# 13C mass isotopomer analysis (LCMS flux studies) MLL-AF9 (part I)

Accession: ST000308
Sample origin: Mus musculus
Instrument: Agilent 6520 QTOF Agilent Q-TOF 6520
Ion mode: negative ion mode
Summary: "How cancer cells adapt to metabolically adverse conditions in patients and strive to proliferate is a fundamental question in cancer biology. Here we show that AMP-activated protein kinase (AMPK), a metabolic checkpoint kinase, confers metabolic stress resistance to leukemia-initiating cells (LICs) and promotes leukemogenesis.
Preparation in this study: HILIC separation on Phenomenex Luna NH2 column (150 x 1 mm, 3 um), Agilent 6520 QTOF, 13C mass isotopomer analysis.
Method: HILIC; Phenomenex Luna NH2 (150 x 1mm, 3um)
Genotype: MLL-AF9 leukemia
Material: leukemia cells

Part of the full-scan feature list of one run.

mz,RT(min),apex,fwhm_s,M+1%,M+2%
271.100,12.87,1.3e3,19,-,-
487.276,12.89,1.4e3,21,-,-
210.930,12.91,3.0e3,40,-,-
329.090,12.91,1.5e3,43,-,-
317.093,12.91,1.3e3,14,-,-
248.041,12.91,1.3e3,6,-,-
156.076,12.91,1.2e3,21,-,-
331.103,12.92,2.2e3,58,-,-
233.923,12.92,1.7e3,16,-,-
487.282,12.92,1.5e3,37,-,-
174.987,12.92,1.3e3,25,-,-
259.921,12.92,1.2e3,9,-,-
501.262,12.92,1.2e3,26,-,-
286.911,12.94,2.8e3,18,20,60
136.934,12.94,1.9e3,59,-,-
330.919,12.94,1.6e3,10,-,-
234.920,12.94,1.5e3,13,-,-
290.063,12.94,1.3e3,5,-,-
674.197,12.96,1.8e3,57,-,-
160.841,12.97,2.9e3,100,-,-
470.253,12.97,1.7e3,31,-,-
211.078,12.97,1.3e3,15,-,-
515.278,12.97,1.2e3,21,-,-
261.129,12.99,1.3e3,27,-,-
191.985,13.04,5.7e3,8,-,-
331.012,13.04,5.1e3,4,-,-
213.967,13.04,1.9e3,7,-,-
386.084,13.04,1.2e3,8,-,-
71.013,13.06,5.3e3,8,-,-
891.608,13.06,3.7e3,8,60,22
303.023,13.06,2.7e3,4,-,-
117.008,13.07,1.3e3,8,-,-
635.243,13.09,2.0e3,11,-,-
438.962,13.12,1.2e3,6,-,-
519.116,13.14,1.2e3,8,-,-
331.052,13.17,4.2e3,8,-,-
353.035,13.17,2.7e3,9,-,-
528.078,13.17,1.8e3,9,30,-
905.622,13.19,4.2e3,11,50,27
150.058,13.19,2.1e3,12,-,-
375.019,13.19,1.6e3,10,-,-
228.045,13.19,1.4e3,8,-,-
129.090,13.21,1.6e3,18,-,-
227.983,13.24,3.1e3,15,-,-
306.074,13.29,1.6e3,14,-,-
312.904,13.31,1.5e3,10,-,-
171.135,13.31,1.3e3,7,-,-
304.062,13.34,1.6e3,5,-,-
199.803,13.34,1.5e3,14,-,-
515.149,13.36,1.5e3,25,-,-
574.495,13.36,1.4e3,21,41,56
331.102,13.37,2.5e3,22,-,-
197.807,13.39,2.9e3,75,-,-
162.838,13.39,2.5e3,77,-,-
209.078,13.39,1.5e3,39,-,-
249.972,13.39,1.2e3,31,-,-
173.956,13.39,1.2e3,15,-,-
637.217,13.42,1.9e3,32,-,-
389.124,13.42,1.6e3,11,-,-
576.029,13.44,5.1e3,8,25,42
698.078,13.44,2.3e3,8,35,43
544.070,13.44,1.6e3,8,-,-
778.017,13.44,1.4e3,9,-,-
195.809,13.46,2.2e3,117,-,-
603.017,13.46,1.6e3,8,-,-
235.179,13.46,1.5e3,31,-,-
780.018,13.46,1.3e3,8,-,-
260.022,13.47,2.7e3,8,-,-
119.031,13.47,2.4e3,12,-,-
367.242,13.47,1.7e3,51,-,-
328.041,13.47,1.3e3,21,-,-
605.013,13.47,1.2e3,11,-,-
501.259,13.49,1.3e3,13,-,-
834.528,13.51,3.3e3,205,-,-
333.102,13.51,1.2e3,10,-,-
635.224,13.54,3.3e3,54,-,-
317.096,13.54,1.7e3,13,-,-
92.927,13.54,1.4e3,35,-,-
211.078,13.54,1.3e3,22,-,-
844.592,13.54,1.3e3,7,-,-
515.279,13.56,1.6e3,25,-,-
271.102,13.59,2.7e3,12,-,-
522.109,13.59,2.0e3,55,-,-
330.080,13.59,1.7e3,59,-,-
235.182,13.59,1.6e3,8,-,-
326.037,13.59,1.6e3,6,-,-
399.051,13.61,1.9e3,62,-,-
327.029,13.62,3.0e3,21,-,-
329.090,13.62,2.0e3,51,-,-
933.446,13.62,1.5e3,24,51,-
276.931,13.62,1.2e3,28,-,-
289.065,13.62,1.2e3,8,-,-
274.051,13.64,3.1e3,60,-,-
347.091,13.64,2.2e3,49,36,31
389.121,13.64,1.9e3,55,-,-
276.048,13.64,1.3e3,62,-,-
333.107,13.64,1.3e3,9,-,-
174.954,13.66,4.5e3,42,-,-
311.184,13.66,2.5e3,9,-,-
521.107,13.67,5.4e3,58,-,-
304.061,13.67,2.1e3,74,-,-
932.446,13.67,1.5e3,23,92,-
489.272,13.67,1.2e3,23,-,-
234.921,13.69,3.8e3,38,-,-
331.106,13.69,2.6e3,20,-,-
465.147,13.69,1.9e3,19,-,-
694.893,13.71,1.3e3,8,88,-
466.133,13.71,1.3e3,9,-,-
161.841,13.71,1.3e3,30,-,-
210.931,13.72,4.9e3,63,-,-
288.908,13.76,3.0e3,39,-,-
1086.029,13.76,1.8e3,21,-,-
515.278,13.76,1.6e3,31,-,-
259.919,13.76,1.5e3,9,-,-
336.898,13.77,2.2e3,24,-,-
199.803,13.77,1.6e3,37,-,-
260.917,13.77,1.6e3,29,-,-
316.062,13.77,1.3e3,24,-,-
339.031,13.77,1.2e3,41,-,-
388.130,13.79,2.7e3,52,-,-
423.091,13.79,1.5e3,31,-,-
372.134,13.79,1.4e3,54,-,-
159.844,13.79,1.2e3,27,-,-
249.032,13.81,5.5e3,37,-,-
378.133,13.81,5.1e3,10,-,-
520.111,13.81,4.0e3,52,-,-
326.033,13.81,1.5e3,20,-,-
905.476,13.81,1.4e3,24,-,-
513.293,13.81,1.2e3,48,-,-
517.264,13.81,1.2e3,17,-,-
160.841,13.82,2.5e3,88,-,-
1086.529,13.82,2.2e3,16,80,-
470.254,13.82,2.1e3,46,-,-
276.932,13.82,1.6e3,24,-,-
331.100,13.84,2.6e3,33,-,-
472.246,13.84,1.4e3,45,-,-
431.174,13.84,1.2e3,27,-,-
233.924,13.86,2.4e3,50,-,-
444.132,13.87,3.0e3,60,-,-
465.142,13.87,2.2e3,12,-,-
248.043,13.87,1.5e3,39,-,-
390.129,13.87,1.4e3,54,-,-
257.924,13.89,2.7e3,83,-,-
501.261,13.89,1.6e3,76,-,-
177.024,13.89,1.3e3,23,-,-
260.918,13.91,1.6e3,56,-,-
194.905,13.91,1.6e3,54,-,-
515.151,13.91,1.2e3,39,-,-
345.088,13.92,4.1e3,61,-,-
670.221,13.92,2.4e3,53,-,-
343.090,13.94,3.1e3,7,19,-
364.114,13.94,1.7e3,8,-,-
619.234,13.94,1.2e3,9,-,-
215.029,13.94,1.2e3,11,-,-
312.909,13.96,3.3e3,9,-,-
489.271,13.96,1.3e3,24,-,-
261.129,13.96,1.2e3,49,-,-
314.904,13.97,1.8e3,39,-,-
286.911,13.99,5.2e3,53,-,-
312.907,13.99,3.3e3,46,-,-
429.056,13.99,2.7e3,7,-,-
580.257,13.99,2.5e3,144,34,-
271.156,13.99,2.4e3,47,-,-
233.921,13.99,2.2e3,15,-,-
465.148,13.99,1.6e3,15,-,-
330.918,14.01,3.2e3,77,-,-
195.032,14.01,2.5e3,62,-,-
487.278,14.01,2.0e3,54,-,-
672.221,14.01,1.6e3,57,-,-
176.044,14.01,1.3e3,26,-,-
636.235,14.02,3.5e3,80,-,-
637.223,14.02,1.7e3,28,-,-
621.327,14.02,1.4e3,11,46,-
196.902,14.02,1.4e3,40,-,-
336.897,14.06,2.6e3,41,-,-
595.314,14.06,1.7e3,12,40,-
332.915,14.06,1.6e3,40,-,-
248.043,14.06,1.3e3,22,-,-
513.288,14.06,1.2e3,36,-,-
327.027,14.07,2.5e3,7,-,-
217.005,14.07,1.7e3,18,-,-
214.913,14.07,1.6e3,40,-,-
529.285,14.07,1.4e3,58,-,-
209.933,14.07,1.3e3,49,-,-
271.037,14.09,1.3e3,9,-,-
317.096,14.09,1.3e3,17,-,-
503.009,14.11,3.3e3,7,-,-
502.254,14.11,1.2e3,29,-,-
171.076,14.12,3.2e3,11,-,-
467.033,14.12,1.8e3,8,-,-
199.804,14.12,1.7e3,41,-,-
640.285,14.12,1.5e3,15,39,-
628.119,14.14,1.7e3,6,-,-
768.531,14.14,1.3e3,28,-,-
469.286,14.17,4.0e3,11,-,-
171.005,14.17,3.2e3,7,-,-
371.242,14.17,2.0e3,10,-,-
272.058,14.19,5.6e3,5,-,-
122.984,14.19,2.6e3,15,-,-
78.959,14.21,4.1e3,11,-,-
